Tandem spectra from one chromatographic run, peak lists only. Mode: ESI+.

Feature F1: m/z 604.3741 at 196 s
# peak_mz	Int.
87.047	21.97
89.063	61.04
99.047	23.78
111.047	20.54
125.063	13.90
129.060	14.90
131.074	11.73
133.090	100.00
155.075	40.21
173.088	13.57
175.101	12.54
177.118	32.57
195.129	12.81
199.101	10.53
243.129	12.57
287.155	10.72
293.144	10.92
305.170	18.57
349.199	13.81
365.151	19.25
587.348	68.26
588.350	20.31

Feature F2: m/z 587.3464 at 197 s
# peak_mz	Int.
87.047	6.23
89.064	12.26
99.048	4.76
111.048	5.57
113.064	3.20
125.062	5.30
129.058	2.87
131.075	4.84
133.091	16.82
137.066	2.75
151.043	4.02
155.075	7.97
175.105	2.52
177.118	4.87
181.056	3.26
274.114	2.36
313.151	8.88
337.116	100.00
338.119	15.25
585.232	4.42
585.325	8.29
587.350	3.90

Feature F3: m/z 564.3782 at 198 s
# peak_mz	Int.
87.047	3.81
89.063	53.66
90.066	2.38
131.075	5.24
133.090	100.00
134.094	9.25
175.103	4.03
177.118	43.58
178.122	3.78
221.146	9.11
249.120	2.20
265.174	4.02
283.183	2.40
293.152	2.02
309.201	2.68
337.116	6.60
371.242	2.14
503.324	2.51
547.351	21.02
548.354	5.92
564.380	5.09

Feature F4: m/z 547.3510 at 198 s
# peak_mz	Int.
87.048	8.40
89.063	86.67
90.067	4.41
131.076	3.91
133.090	100.00
134.094	7.76
135.099	2.69
175.102	3.76
177.118	35.89
178.122	3.72
181.056	2.22
221.145	4.52
233.085	2.77
265.172	2.14
337.117	22.06
338.119	5.15
545.218	7.92
547.355	2.09

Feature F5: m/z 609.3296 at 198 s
# peak_mz	Int.
89.063	1.89
133.093	3.05
181.056	3.54
249.119	3.04
265.149	3.12
266.151	1.33
267.165	10.02
293.142	2.50
295.119	1.68
295.165	2.47
295.197	1.11
297.182	2.08
337.114	5.66
338.113	1.36
365.148	11.29
366.151	4.89
367.159	0.99
547.350	0.90
606.239	1.26
609.330	100.00

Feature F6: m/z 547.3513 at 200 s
# peak_mz	Int.
87.046	5.56
89.063	96.04
131.073	8.72
133.091	100.00
134.095	3.39
177.118	26.46
178.122	3.31
221.145	4.26
233.085	6.19
249.120	7.61
265.133	3.55
267.165	19.84
287.124	4.42
293.152	4.57
301.102	6.19
305.146	4.61
307.164	8.87
317.123	3.35
319.118	8.87
337.115	35.45
338.118	12.38
545.213	3.51

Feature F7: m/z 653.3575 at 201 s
# peak_mz	Int.
337.116	30.91
338.119	6.46
339.123	0.69
653.358	100.00

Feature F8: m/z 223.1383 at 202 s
# peak_mz	Int.
81.073	7.48
91.057	9.36
95.056	12.12
105.034	12.70
105.074	8.20
106.042	7.40
109.071	9.22
109.105	10.30
121.072	8.56
121.106	8.20
123.086	10.02
134.044	8.34
151.075	24.60
151.119	13.50
162.035	17.71
179.013	11.61
179.041	7.55
190.032	8.71
197.019	10.02
203.068	19.30
215.034	11.83
223.138	100.00

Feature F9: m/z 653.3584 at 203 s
# peak_mz	Int.
337.117	49.63
338.119	10.01
653.359	100.00

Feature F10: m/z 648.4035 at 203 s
# peak_mz	Int.
87.048	2.39
89.063	8.27
99.047	2.68
111.047	2.58
131.075	2.16
133.091	14.76
149.064	6.15
155.076	4.93
173.088	2.28
177.118	5.84
199.107	2.12
267.164	4.07
337.116	100.00
338.118	13.21
631.376	5.98
632.380	2.27

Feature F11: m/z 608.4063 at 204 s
# peak_mz	Int.
87.047	5.71
89.063	56.64
90.067	2.55
107.075	2.29
131.075	4.84
133.091	100.00
134.094	6.59
175.102	3.83
177.118	40.92
178.122	4.34
219.129	2.06
221.147	9.64
265.171	3.03
267.166	79.44
268.170	9.78
309.202	2.73
327.212	2.64
365.149	11.19
366.153	2.92
591.381	18.62
592.379	6.03
608.407	7.60

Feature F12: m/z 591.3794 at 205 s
# peak_mz	Int.
87.047	4.67
89.063	65.92
90.067	2.17
107.075	2.21
117.096	2.29
131.075	5.09
133.091	100.00
134.093	8.20
175.102	4.28
177.118	28.59
178.123	3.92
181.056	2.13
221.146	6.11
249.118	2.09
267.170	8.91
275.095	3.92
281.147	2.04
301.147	3.90
337.117	5.74
349.184	2.46
365.153	2.50
591.384	3.71

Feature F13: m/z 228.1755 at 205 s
# peak_mz	Int.
71.054	17.36
81.074	16.10
85.069	18.16
91.059	18.51
93.074	29.17
95.053	22.69
95.089	45.17
97.069	34.50
105.074	27.34
107.089	54.39
109.068	15.82
109.105	81.15
119.089	19.31
123.085	82.37
123.122	16.22
125.101	42.63
133.106	61.52
149.137	37.30
151.117	100.00
173.136	17.76
191.152	16.50
209.159	14.95

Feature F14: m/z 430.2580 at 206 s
# peak_mz	Int.
81.074	3.73
84.085	2.56
99.047	5.04
102.094	8.05
115.043	12.83
123.121	18.29
159.070	30.59
160.075	2.74
176.097	4.71
216.130	100.00
217.133	11.13
242.145	6.35
301.142	2.07
430.255	12.26

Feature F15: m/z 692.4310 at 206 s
# peak_mz	Int.
87.048	13.71
89.063	45.97
99.048	14.20
111.047	14.54
125.064	8.98
129.060	8.40
131.075	11.38
133.090	100.00
137.064	6.55
155.075	35.91
173.087	10.28
175.101	8.25
177.119	47.80
199.104	11.18
243.132	7.43
261.142	8.09
287.160	14.97
305.169	10.81
349.194	7.28
675.404	52.54
676.405	18.13
692.429	20.41

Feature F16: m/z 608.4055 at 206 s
# peak_mz	Int.
87.048	2.41
89.062	9.71
103.042	4.05
133.091	23.19
177.120	4.73
181.056	2.54
265.145	3.93
267.165	100.00
268.169	13.11
269.205	2.63
291.130	8.44
293.147	17.41
294.149	2.54
295.159	10.14
297.175	4.51
337.116	17.91
338.125	4.54
357.181	10.42
365.150	20.25
366.152	3.03
425.134	2.88
591.373	2.94

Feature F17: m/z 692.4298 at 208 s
# peak_mz	Int.
87.048	18.16
89.063	58.01
99.046	9.97
111.049	17.50
131.074	13.44
133.090	100.00
155.076	41.09
173.087	10.75
175.099	7.59
177.119	51.12
195.125	7.23
199.103	7.35
221.146	8.18
243.128	7.35
261.143	7.89
265.177	7.89
287.157	13.02
305.169	12.13
337.117	7.95
675.398	42.24
676.409	12.30
692.429	20.01

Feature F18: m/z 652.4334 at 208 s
# peak_mz	Int.
87.047	4.64
89.064	35.86
131.075	4.58
133.091	77.88
134.094	5.33
175.101	4.44
177.118	35.96
178.122	2.99
221.146	6.54
265.174	3.79
309.203	2.86
337.116	100.00
338.120	17.74
339.124	3.79
397.255	2.03
635.406	20.84
636.411	5.88
652.434	11.99

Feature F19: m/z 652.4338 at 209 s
# peak_mz	Int.
87.048	2.07
89.063	21.85
131.075	2.60
133.091	36.50
134.094	2.93
175.103	2.03
177.118	14.78
221.145	3.67
337.116	100.00
338.120	19.25
339.125	2.72
635.407	7.92
652.433	4.52

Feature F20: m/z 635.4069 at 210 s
# peak_mz	Int.
87.047	9.27
89.063	66.50
131.075	6.70
133.090	100.00
134.094	5.40
175.101	3.22
177.118	33.52
181.054	3.50
221.143	5.13
247.093	2.64
293.149	3.04
319.092	2.33
319.166	4.94
321.138	4.14
323.157	3.68
323.198	3.50
337.119	21.09
338.122	3.10
365.150	3.90

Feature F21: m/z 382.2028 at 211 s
# peak_mz	Int.
89.064	7.79
99.048	3.25
133.091	4.07
149.063	10.10
150.073	7.79
161.069	5.30
207.061	5.56
211.102	4.61
245.077	5.61
248.147	100.00
249.151	17.81
251.090	5.53
277.108	3.61
331.185	4.53
347.177	7.07
349.197	5.28
357.188	3.51
375.213	4.77
379.190	4.30
379.694	12.50
380.193	5.07
382.202	41.80

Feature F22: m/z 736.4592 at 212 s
# peak_mz	Int.
87.048	16.39
89.064	63.18
99.048	17.18
111.048	16.74
125.066	8.75
129.060	9.00
131.075	9.25
133.091	100.00
134.095	9.12
154.128	29.83
155.077	36.28
173.087	11.68
175.100	10.76
177.118	44.38
239.156	8.36
243.130	8.29
261.144	11.53
305.170	9.86
375.100	7.83
719.430	48.05
720.436	22.81
736.459	27.71

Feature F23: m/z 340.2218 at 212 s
# peak_mz	Int.
71.053	4.15
73.032	39.14
80.060	15.44
87.049	20.36
89.064	70.95
97.069	4.61
102.071	11.92
105.037	100.00
124.084	11.47
133.090	48.97
134.096	4.88
147.047	4.38
150.064	4.92
162.072	6.68
163.081	66.16
164.082	8.58
177.118	11.19
181.054	10.88
245.077	8.04
263.085	4.70
338.120	13.95
338.206	4.29

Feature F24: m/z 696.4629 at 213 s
# peak_mz	Int.
87.047	6.21
89.063	45.63
90.068	2.95
131.075	6.17
133.091	100.00
134.094	6.02
175.103	7.34
177.118	50.10
178.122	4.58
219.130	2.36
221.146	8.18
265.174	4.77
353.230	2.54
397.263	2.14
549.178	10.10
550.181	2.71
679.436	21.73
680.440	6.95
696.463	17.69

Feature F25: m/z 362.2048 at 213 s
# peak_mz	Int.
89.064	31.47
105.037	80.32
133.092	15.17
147.049	11.88
161.069	9.26
162.075	15.10
163.035	9.73
163.081	83.11
189.050	9.93
207.062	18.25
215.031	9.33
225.074	9.73
233.079	8.86
251.089	31.69
263.090	10.40
277.109	11.00
283.124	8.72
337.683	12.08
359.199	16.98
359.700	48.46
360.193	15.98
362.206	100.00

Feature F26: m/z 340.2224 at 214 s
# peak_mz	Int.
58.047	5.76
73.032	14.21
80.058	9.28
89.063	35.47
105.038	100.00
131.086	4.82
133.092	20.20
142.055	4.46
147.051	4.93
149.063	6.81
154.094	4.70
162.077	7.64
163.082	87.89
164.085	8.87
177.123	5.22
181.058	16.86
320.234	4.52
321.192	4.87
322.228	5.11
338.119	18.91

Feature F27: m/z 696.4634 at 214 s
# peak_mz	Int.
87.047	6.58
89.064	49.88
103.043	9.69
131.074	5.60
133.091	100.00
134.094	10.00
159.105	3.87
177.119	42.87
178.123	9.92
221.144	12.94
265.173	6.18
323.157	7.82
379.216	3.60
395.215	11.69
429.183	3.91
549.182	9.96
679.433	23.79
680.440	4.71
696.460	23.34

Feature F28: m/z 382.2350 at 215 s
# peak_mz	Int.
83.054	17.97
87.048	28.72
89.064	100.00
99.047	25.34
111.049	33.44
133.091	58.32
144.083	14.74
155.077	15.02
174.082	19.14
177.118	30.13
196.094	14.07
207.060	33.23
218.106	24.67
233.079	28.87
240.120	19.30
248.151	14.36
251.090	44.55
277.107	33.52
321.135	15.25
337.183	12.52
359.199	33.67
359.703	13.03

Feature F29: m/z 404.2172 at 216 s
# peak_mz	Int.
69.038	6.73
89.064	9.74
105.038	7.60
133.091	10.17
161.071	8.53
251.089	5.57
261.140	5.96
272.159	11.33
277.108	6.68
303.152	7.65
305.170	8.33
331.186	6.25
347.180	10.52
349.193	5.62
375.218	5.38
379.205	9.40
391.209	5.62
393.227	7.03
401.207	17.05
401.708	18.12
402.215	7.32
404.217	100.00

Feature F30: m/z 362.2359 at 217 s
# peak_mz	Int.
58.047	6.24
71.054	8.21
73.032	45.43
80.058	17.98
83.054	5.20
87.048	11.04
89.063	100.00
102.073	22.02
105.037	61.43
106.039	6.24
107.055	20.69
115.079	5.90
124.084	8.56
133.090	42.82
137.062	7.57
149.102	6.24
163.082	74.80
164.084	11.16
177.118	12.95
225.052	6.41
228.098	7.28
273.135	11.74

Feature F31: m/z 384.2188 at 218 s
# peak_mz	Int.
89.063	25.51
107.053	9.53
109.070	9.71
133.092	15.81
147.122	6.79
149.065	8.16
159.123	6.87
167.085	7.39
177.120	12.46
178.104	7.39
197.138	7.73
213.171	11.94
233.077	7.39
251.085	14.43
251.190	16.15
269.205	9.97
277.102	6.70
381.211	13.32
381.710	30.49
382.214	13.57
384.218	100.00

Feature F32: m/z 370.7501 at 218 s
# peak_mz	Int.
72.084	10.72
83.053	90.38
84.055	4.66
84.083	5.52
87.048	13.68
89.063	10.34
98.100	12.92
102.059	11.25
102.096	5.06
115.079	7.26
116.075	27.32
116.111	47.90
121.105	6.88
144.107	23.05
149.067	4.78
156.144	5.90
158.123	100.00
159.126	5.49
172.141	6.45
174.154	5.23
186.154	9.63
300.224	6.59

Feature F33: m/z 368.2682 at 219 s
# peak_mz	Int.
72.085	7.08
73.068	4.92
81.074	4.92
83.053	84.47
84.056	5.62
87.049	8.43
98.101	14.43
102.061	10.00
102.097	10.21
115.081	7.02
116.076	20.15
116.111	38.23
121.106	4.42
127.080	9.69
144.108	34.67
151.081	4.10
154.128	4.24
158.124	100.00
159.126	14.92
172.139	16.71
268.204	4.50
300.227	5.38

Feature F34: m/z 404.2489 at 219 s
# peak_mz	Int.
87.047	17.51
89.063	100.00
99.048	20.84
111.048	17.12
133.091	94.13
144.082	19.92
155.079	10.58
163.035	16.20
174.080	15.54
177.119	52.10
196.093	19.66
207.062	19.99
218.108	18.94
233.078	22.53
240.120	15.88
251.090	39.91
262.132	10.84
277.108	31.54
321.131	21.55
365.160	12.54
381.212	34.61
381.707	18.36

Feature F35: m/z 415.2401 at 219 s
# peak_mz	Int.
87.048	13.65
89.063	100.00
99.048	46.56
100.056	19.91
105.039	21.35
111.046	18.14
122.069	13.16
133.091	67.24
149.066	17.65
151.083	16.86
163.045	33.54
167.076	40.77
177.120	12.20
233.081	31.13
233.124	24.72
303.156	15.41
305.163	31.47
349.198	34.67
375.209	12.52
391.206	27.61
393.226	34.52
413.224	12.20

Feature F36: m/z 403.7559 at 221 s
# peak_mz	Int.
89.064	100.00
105.040	38.42
133.091	94.51
144.082	43.35
177.119	48.86
196.091	37.84
207.062	57.59
215.029	24.15
218.106	39.56
221.144	28.34
233.081	49.24
240.120	31.39
251.089	76.23
271.141	29.28
277.109	76.84
284.150	26.43
285.073	58.35
321.131	34.23
365.162	24.72
381.211	51.14
381.710	24.34
389.101	29.10

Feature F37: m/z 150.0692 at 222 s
# peak_mz	Int.
77.043	21.15
95.053	30.57
96.057	2.12
105.039	100.00
106.043	8.62

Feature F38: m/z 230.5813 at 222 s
# peak_mz	Int.
77.043	6.95
95.053	12.41
100.995	2.56
105.038	100.00
106.042	9.46
117.006	2.91
119.007	2.78
145.022	3.12
149.066	45.92
150.069	7.98
160.998	12.41
163.035	7.03
179.009	31.20
180.013	2.40
181.044	4.11
184.176	3.25
197.020	56.05
198.024	4.45
215.031	85.01
216.035	7.45

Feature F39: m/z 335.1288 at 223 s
# peak_mz	Int.
95.053	3.68
105.038	85.40
106.041	6.20
145.023	7.68
149.066	19.29
160.998	8.22
163.035	20.40
179.009	20.15
181.045	15.05
197.020	35.18
207.062	14.36
215.031	58.40
216.035	4.28
225.074	11.09
230.080	100.00
231.082	4.60
233.043	4.17
249.054	6.14
267.065	33.50
268.069	3.66
285.076	53.08
286.080	6.34

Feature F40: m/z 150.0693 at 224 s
# peak_mz	Int.
77.043	22.72
95.053	33.33
105.039	100.00
106.043	8.87

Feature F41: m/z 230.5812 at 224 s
# peak_mz	Int.
56.970	2.13
77.043	8.13
95.054	12.84
100.995	3.02
105.038	100.00
106.042	8.44
117.007	2.58
119.006	4.37
137.017	2.80
145.024	2.19
149.066	44.48
150.069	7.98
160.998	12.84
163.035	6.31
179.009	32.20
180.013	2.81
181.046	3.91
184.178	2.62
197.020	57.81
198.024	4.49
215.031	86.87
216.034	6.81

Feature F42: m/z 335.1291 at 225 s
# peak_mz	Int.
105.038	91.65
106.042	6.71
145.024	7.72
149.066	21.59
150.069	4.90
160.999	8.87
163.035	20.89
179.009	18.16
181.046	16.31
197.020	34.69
207.062	16.74
215.032	58.98
216.035	5.97
225.074	10.81
230.080	100.00
231.082	4.35
233.043	4.68
249.054	6.65
267.065	32.42
268.068	4.11
285.077	52.39
286.079	6.94

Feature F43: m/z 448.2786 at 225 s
# peak_mz	Int.
73.031	10.65
87.049	26.12
89.064	59.78
99.048	22.92
105.040	22.19
111.049	12.73
133.091	85.90
144.081	15.78
149.065	34.47
155.076	14.59
177.120	57.92
215.034	14.89
221.148	13.47
233.088	100.00
234.091	62.46
235.092	66.91
240.124	18.17
251.088	13.40
283.042	13.55
425.247	11.61
425.739	12.51
445.237	16.00

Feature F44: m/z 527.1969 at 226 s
# peak_mz	Int.
140.052	2.96
149.066	2.86
153.060	7.81
154.068	2.96
155.076	3.87
181.057	100.00
182.060	11.35
185.088	21.09
199.069	5.74
325.104	6.12
343.118	2.38
525.215	4.13

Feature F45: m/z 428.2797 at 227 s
# peak_mz	Int.
58.046	10.17
73.033	27.81
80.058	22.58
87.048	15.39
89.063	100.00
90.065	4.54
102.070	14.50
105.037	9.49
124.087	18.05
133.092	54.74
134.094	4.90
146.102	5.53
149.063	5.11
177.118	30.62
186.081	6.73
217.089	5.06
221.145	6.41
229.055	5.48
233.086	28.91
234.091	7.15
273.081	5.32
426.233	6.84

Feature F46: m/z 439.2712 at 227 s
# peak_mz	Int.
73.032	3.42
80.058	4.52
87.049	3.28
89.064	28.56
90.067	2.81
102.071	5.50
105.038	3.93
107.075	2.94
124.085	4.49
133.091	33.76
144.084	3.20
149.064	3.32
155.105	3.32
177.119	13.46
221.147	3.79
231.108	12.85
233.036	2.67
233.087	100.00
233.125	3.92
234.090	6.69
283.038	2.58
437.263	3.37

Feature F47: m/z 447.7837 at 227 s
# peak_mz	Int.
89.064	100.00
133.091	97.23
144.083	31.22
149.067	20.03
159.122	14.24
177.119	71.67
207.062	21.44
218.108	17.28
221.146	20.70
225.170	14.16
233.085	74.54
234.090	20.77
235.093	16.32
240.123	14.69
251.088	34.43
262.136	18.76
269.201	13.06
277.107	21.36
321.136	16.02
383.164	17.21
409.183	15.20
425.238	35.91

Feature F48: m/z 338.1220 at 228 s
# peak_mz	Int.
105.036	53.96
135.085	28.12
162.100	28.12
179.163	28.41
195.106	22.72
197.021	26.13
207.157	88.07
215.033	52.55
225.167	30.96
235.146	23.58
257.126	23.01
267.064	29.82
318.222	44.04
319.204	32.40
321.228	94.32
322.234	55.68
323.243	26.13
336.231	90.62
338.121	100.00

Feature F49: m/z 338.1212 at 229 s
# peak_mz	Int.
105.036	35.44
155.093	25.31
176.148	25.96
197.021	56.98
204.148	26.90
207.067	28.16
207.158	57.28
215.029	84.18
267.138	34.51
285.077	59.20
285.147	24.06
318.222	68.70
319.212	30.38
321.234	72.80
322.230	68.70
336.199	74.39
336.228	89.54
338.121	100.00

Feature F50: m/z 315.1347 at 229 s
# peak_mz	Int.
105.038	40.14
106.040	3.45
149.066	100.00
150.069	11.66
267.138	4.26
285.149	2.12

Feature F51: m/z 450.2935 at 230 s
# peak_mz	Int.
73.032	21.94
74.036	4.23
80.059	21.53
87.048	16.85
89.063	100.00
95.053	5.58
102.072	30.32
105.037	6.80
124.085	12.93
133.092	93.31
134.095	5.22
146.100	6.94
149.067	12.48
155.108	8.61
177.119	15.32
219.067	6.94
225.101	4.19
233.089	7.25
251.172	11.40
257.077	9.59
275.090	8.56
285.151	6.71

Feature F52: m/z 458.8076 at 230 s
# peak_mz	Int.
73.032	8.31
87.048	7.44
89.064	66.89
102.073	16.58
105.036	5.19
124.088	7.03
133.091	56.79
144.083	6.68
146.103	5.29
155.104	7.23
177.120	24.05
215.029	5.33
221.147	4.15
233.088	38.40
233.124	7.44
234.094	8.89
247.069	3.60
249.155	16.88
251.171	100.00
252.175	8.79
299.158	3.49
457.252	3.53

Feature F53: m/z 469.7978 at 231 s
# peak_mz	Int.
89.063	52.23
102.070	9.54
124.088	12.82
131.088	9.54
133.091	100.00
144.082	15.73
149.068	8.45
164.111	8.92
177.119	42.32
207.062	9.39
215.029	8.76
218.108	10.17
221.148	16.35
233.082	16.19
240.121	11.50
251.090	14.31
277.110	10.71
283.185	10.09
372.270	13.14
447.263	12.98
453.273	8.06
467.253	15.33

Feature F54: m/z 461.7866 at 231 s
# peak_mz	Int.
87.050	4.63
89.065	30.66
102.071	4.98
105.038	8.28
133.092	35.33
144.082	9.46
149.066	4.73
177.118	18.09
197.020	5.87
221.147	5.32
233.089	66.75
233.123	6.11
234.091	6.80
247.100	5.08
249.124	6.85
249.156	34.84
250.158	5.32
251.172	100.00
252.173	8.03
283.119	4.58
285.075	6.41
299.151	5.22

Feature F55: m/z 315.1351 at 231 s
# peak_mz	Int.
92.054	2.63
105.038	38.31
106.040	2.29
108.049	7.21
149.066	100.00
150.069	9.88
156.083	19.38
157.084	3.56
158.014	5.73
267.137	2.48
313.091	4.57

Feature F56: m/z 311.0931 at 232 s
# peak_mz	Int.
92.053	21.09
108.049	35.84
109.052	2.12
110.064	3.06
125.063	2.28
127.055	3.91
141.059	3.67
154.067	10.44
155.075	7.59
156.018	39.04
156.083	100.00
157.021	2.73
157.086	6.44
173.065	7.10
218.031	8.15
230.088	3.96
245.113	11.69
311.093	18.60

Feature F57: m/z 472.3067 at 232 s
# peak_mz	Int.
73.031	19.64
80.059	16.08
87.047	21.37
89.064	100.00
90.067	8.76
102.072	21.52
124.086	27.12
131.076	6.73
133.091	78.96
134.094	6.58
146.101	10.74
155.106	13.06
177.120	30.64
215.031	10.05
221.147	10.78
233.088	14.10
285.074	11.23
299.152	11.04
313.068	6.48
469.272	15.04
469.771	15.30
470.263	10.05

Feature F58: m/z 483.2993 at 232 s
# peak_mz	Int.
80.059	8.72
87.048	9.79
89.064	91.65
97.069	9.22
102.072	17.68
109.068	7.41
124.085	10.27
133.092	100.00
134.095	8.30
141.024	8.45
144.083	20.35
146.098	5.65
155.104	5.59
166.096	7.08
177.119	49.37
215.031	5.12
221.145	9.38
229.166	5.21
269.200	5.29
305.223	35.79
306.224	6.04
335.251	6.46

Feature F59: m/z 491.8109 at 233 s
# peak_mz	Int.
80.058	6.59
87.049	6.36
89.063	61.56
102.075	9.95
124.086	13.67
133.091	100.00
134.094	6.45
144.082	33.21
166.097	17.79
177.119	57.39
196.093	7.17
207.063	7.49
221.147	12.06
233.082	10.58
240.122	14.56
249.156	7.66
251.089	7.80
262.128	6.63
277.109	9.14
331.184	6.32
469.266	15.20
469.768	7.57

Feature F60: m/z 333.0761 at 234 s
# peak_mz	Int.
105.038	22.97
109.105	4.52
149.066	100.00
150.069	11.54
181.056	2.13
197.020	2.74
210.099	2.30
212.112	4.52
213.110	3.94
227.126	11.72
240.100	4.31
241.106	21.51
242.113	2.69
255.123	55.18
256.126	10.42
267.065	2.07
283.118	13.21
284.121	3.15
301.130	6.85
331.234	2.18
333.077	2.67

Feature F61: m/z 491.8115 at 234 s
# peak_mz	Int.
80.060	19.02
87.049	13.02
89.064	100.00
102.072	39.77
107.053	15.69
124.086	36.08
133.092	92.82
144.082	15.86
146.100	12.68
177.118	62.06
221.125	31.20
233.086	13.88
241.144	69.38
242.144	19.02
257.137	18.93
281.144	12.68
283.161	16.46
299.150	32.91
303.101	33.84
457.178	27.42
475.192	96.24
476.193	22.62

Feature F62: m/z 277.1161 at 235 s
# peak_mz	Int.
91.059	4.51
95.089	3.26
103.059	3.82
105.038	3.82
105.074	7.56
118.070	5.02
119.078	8.20
120.087	10.22
130.073	4.98
131.092	4.03
137.098	4.21
146.065	3.99
151.075	3.35
197.018	3.56
209.081	4.85
211.081	5.71
214.167	10.86
215.034	3.39
232.179	26.17
233.181	6.31
277.116	100.00

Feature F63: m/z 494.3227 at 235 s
# peak_mz	Int.
73.033	20.07
80.059	18.19
87.049	10.68
89.064	93.07
102.072	45.83
111.077	7.83
124.086	21.18
133.091	100.00
146.100	12.28
177.120	29.44
227.126	16.50
233.086	8.90
241.144	54.35
242.146	10.99
281.141	9.92
285.078	11.03
299.148	23.57
415.168	8.67
457.182	18.73
475.192	71.68
476.195	23.80
491.288	12.23

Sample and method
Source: Homo sapiens
Acquired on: maXis
Preparation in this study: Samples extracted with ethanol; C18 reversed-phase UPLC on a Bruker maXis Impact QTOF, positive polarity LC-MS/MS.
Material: feces
Clinical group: healthy late preterm infant
Method: C18 RP-UPLC maXis Impact positive mode
Keywords: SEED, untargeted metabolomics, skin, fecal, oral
